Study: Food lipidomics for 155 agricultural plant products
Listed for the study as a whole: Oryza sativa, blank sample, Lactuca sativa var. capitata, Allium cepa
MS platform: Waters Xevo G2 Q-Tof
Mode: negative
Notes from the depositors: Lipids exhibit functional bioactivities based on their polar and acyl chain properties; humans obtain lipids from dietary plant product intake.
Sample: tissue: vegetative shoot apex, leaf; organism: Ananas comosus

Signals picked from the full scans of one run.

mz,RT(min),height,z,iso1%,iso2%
1450.972,7.52,4.1e2,-,-,-
101.936,7.52,2.1e2,-,-,-
102.933,7.52,1.9e2,-,-,-
673.478,7.53,8.3e2,-,-,-
1451.996,7.53,5.2e2,-,-,-
583.506,7.53,2.6e2,-,-,-
945.757,7.53,2.4e2,-,-,-
485.287,7.53,2.8e2,-,-,-
146.966,7.53,1.9e2,-,-,-
1425.979,7.54,3.3e2,-,-,-
111.009,7.54,2.6e2,-,-,-
560.545,7.54,4.8e2,-,-,-
670.470,7.54,3.7e2,-,-,-
796.742,7.54,3.1e2,-,-,-
219.846,7.54,3.0e2,-,-,-
148.051,7.54,2.7e2,-,-,-
182.840,7.54,2.2e2,-,-,-
101.932,7.55,3.8e2,-,-,-
1449.967,7.55,3.6e2,-,-,-
318.717,7.55,2.1e2,-,-,-
960.754,7.55,2.3e2,1,35,-
1427.994,7.55,5.0e2,-,-,-
158.900,7.55,3.4e2,-,-,-
187.944,7.55,2.0e2,-,-,-
1092.863,7.56,2.1e2,-,-,-
560.560,7.56,2.0e2,-,-,-
933.736,7.56,2.0e2,-,-,-
324.715,7.56,2.8e2,-,-,-
1089.853,7.56,2.4e2,-,-,-
432.627,7.56,2.2e2,-,-,-
1012.835,7.56,2.2e2,-,-,-
944.708,7.57,2.3e2,-,-,-
195.814,7.57,6.5e2,-,-,-
1453.002,7.57,4.2e2,-,-,-
130.041,7.57,3.4e2,-,-,-
115.006,7.57,3.1e2,-,-,-
107.024,7.58,3.7e2,-,-,-
1090.848,7.58,3.4e2,-,-,-
133.015,7.58,7.8e2,-,-,-
144.878,7.58,3.8e2,-,-,-
121.038,7.58,3.2e2,-,-,-
521.533,7.58,5.0e2,-,-,-
320.717,7.58,3.4e2,-,-,-
138.020,7.58,2.7e2,-,-,-
299.201,7.59,8.0e2,-,-,-
1012.848,7.59,2.8e2,-,-,-
696.478,7.59,8.1e2,-,-,-
583.515,7.59,3.4e2,-,-,-
300.208,7.59,2.8e2,-,-,-
130.044,7.59,2.4e2,-,-,-
195.809,7.60,6.8e2,-,-,-
1091.844,7.60,3.0e2,-,-,-
257.818,7.60,2.6e2,-,-,-
697.476,7.60,7.7e2,-,-,-
700.503,7.60,5.8e2,-,-,-
674.477,7.60,3.3e2,-,-,-
943.770,7.61,4.6e2,1,61,-
219.846,7.61,3.6e2,-,-,-
157.929,7.61,2.4e2,-,-,-
1401.971,7.61,6.7e2,1,25,-
199.809,7.61,3.8e2,-,-,-
1452.005,7.61,3.5e2,-,-,-
324.710,7.62,2.7e2,-,-,-
106.043,7.62,2.2e2,-,-,-
1090.871,7.62,4.7e2,-,-,-
699.501,7.62,4.3e2,-,-,-
521.529,7.62,2.9e2,-,-,-
187.942,7.62,2.3e2,-,-,-
115.002,7.63,5.0e2,-,-,-
611.540,7.63,4.4e2,-,-,-
144.883,7.63,3.5e2,-,-,-
109.035,7.63,4.4e2,-,-,-
159.978,7.63,4.4e2,-,-,-
698.491,7.63,2.6e2,-,-,-
199.804,7.64,8.3e2,-,-,-
697.474,7.64,5.1e2,-,-,-
219.843,7.64,3.1e2,-,-,-
758.457,7.65,3.3e2,-,-,-
969.790,7.65,2.1e2,-,-,-
674.485,7.65,4.5e2,-,-,-
124.053,7.65,4.2e2,-,-,-
101.935,7.65,3.0e2,-,-,-
144.879,7.66,4.5e2,-,-,-
1450.964,7.66,2.7e2,-,-,-
191.018,7.66,3.1e2,-,-,-
144.883,7.67,8.2e2,-,-,-
201.956,7.67,3.0e2,-,-,-
158.890,7.67,2.1e2,-,-,-
699.499,7.68,4.8e2,-,-,-
672.462,7.68,4.1e2,-,-,-
673.485,7.68,5.2e2,-,-,-
257.818,7.68,3.2e2,-,-,-
148.056,7.68,2.3e2,-,-,-
959.757,7.69,2.1e2,-,-,-
696.467,7.69,4.0e2,-,-,-
146.964,7.69,3.0e2,-,-,-
142.885,7.69,2.6e2,-,-,-
1429.998,7.69,2.2e2,-,-,-
669.451,7.69,3.4e2,-,-,-
1118.865,7.69,2.9e2,-,-,-
1116.891,7.70,4.7e2,-,-,-
109.037,7.70,4.0e2,-,-,-
611.537,7.70,2.6e2,-,-,-
1142.875,7.70,2.4e2,-,-,-
191.021,7.70,2.8e2,-,-,-
146.879,7.70,2.6e2,-,-,-
322.712,7.71,7.2e2,-,-,-
144.923,7.72,2.0e2,-,-,-
106.041,7.72,3.5e2,-,-,-
115.002,7.72,2.6e2,-,-,-
219.845,7.72,4.3e2,-,-,-
1068.818,7.72,2.5e2,-,-,-
142.878,7.72,2.3e2,-,-,-
133.011,7.73,4.1e2,-,-,-
148.051,7.73,2.4e2,-,-,-
1103.883,7.73,2.2e2,-,-,-
142.882,7.74,5.0e2,-,-,-
136.051,7.74,3.4e2,-,-,-
693.463,7.74,6.7e2,-,-,-
320.720,7.74,3.2e2,-,-,-
318.714,7.74,1.9e2,-,-,-
696.475,7.75,5.3e2,-,-,-
320.715,7.75,5.0e2,-,-,-
127.053,7.75,2.8e2,-,-,-
698.481,7.75,5.0e2,-,-,-
114.999,7.75,3.6e2,-,-,-
187.944,7.75,3.0e2,-,-,-
191.018,7.75,2.0e2,-,-,-
1104.886,7.75,1.9e2,-,-,-
299.198,7.76,7.5e2,-,-,-
699.487,7.76,7.5e2,-,-,-
1402.981,7.76,2.2e2,-,-,-
119.024,7.76,2.0e2,-,-,-
673.483,7.76,7.4e2,-,-,-
1067.816,7.76,4.3e2,-,-,-
121.041,7.76,4.0e2,-,-,-
1103.867,7.77,5.4e2,-,-,-
1067.832,7.77,3.5e2,-,-,-
672.463,7.77,8.0e2,-,-,-
669.455,7.77,3.1e2,-,-,-
137.011,7.77,2.2e2,-,-,-
146.963,7.77,4.0e2,-,-,-
101.935,7.77,2.6e2,-,-,-
862.681,7.78,3.6e2,-,-,-
734.463,7.78,3.5e2,-,-,-
1454.004,7.78,2.9e2,-,-,-
563.551,7.78,2.2e2,-,-,-
121.036,7.78,2.2e2,-,-,-
144.880,7.79,6.3e2,-,-,-
674.489,7.80,3.3e2,-,-,-
957.768,7.80,5.6e2,-,-,-
673.477,7.80,5.6e2,-,-,-
142.886,7.81,4.4e2,-,-,-
669.440,7.81,4.0e2,-,-,-
760.459,7.82,2.1e2,-,-,-
947.758,7.84,6.6e2,-,-,-
136.053,7.84,4.2e2,-,-,-
699.506,7.86,5.3e2,-,-,-
747.605,7.86,4.0e2,-,-,-
146.965,7.86,2.8e2,-,-,-
672.476,7.87,5.7e2,-,-,-
112.998,7.88,3.2e2,-,-,-
134.037,7.88,2.7e2,-,-,-
191.020,7.88,2.3e2,-,-,-
120.053,7.90,3.1e2,-,-,-
923.754,7.91,6.1e2,-,-,-
674.473,7.91,3.3e2,-,-,-
101.932,7.91,3.0e2,-,-,-
611.542,7.91,2.7e2,-,-,-
144.883,7.91,2.5e2,-,-,-
669.452,7.91,3.4e2,-,-,-
674.499,7.91,2.8e2,-,-,-
255.821,7.91,2.3e2,-,-,-
1117.889,7.92,8.6e2,-,-,-
913.733,7.92,2.2e2,-,-,-
1180.905,7.92,2.2e2,-,-,-
115.003,7.92,2.8e2,-,-,-
106.038,7.92,2.2e2,-,-,-
1120.887,7.92,2.2e2,-,-,-
159.977,7.93,4.4e2,-,-,-
729.417,7.93,2.9e2,-,-,-
695.462,7.94,7.9e2,-,-,-
1118.893,7.94,7.3e2,-,-,-
692.609,7.94,5.0e2,-,-,-
1118.906,7.94,8.5e2,-,-,-
1039.846,7.94,3.2e2,-,-,-
144.921,7.94,2.5e2,-,-,-
696.486,7.95,2.9e2,-,-,-
142.881,7.95,5.0e2,-,-,-
698.489,7.95,3.9e2,-,-,-
1119.899,7.96,4.6e2,-,-,-
136.050,7.96,2.1e2,-,-,-
201.954,7.96,1.9e2,-,-,-
137.031,7.97,2.5e2,-,-,-
734.459,7.97,2.4e2,-,-,-
962.766,7.97,7.5e2,1,94,53
989.807,7.97,3.8e2,-,-,-
320.722,7.97,5.1e2,-,-,-
974.795,7.97,4.0e2,-,-,-
784.589,7.97,2.2e2,-,-,-
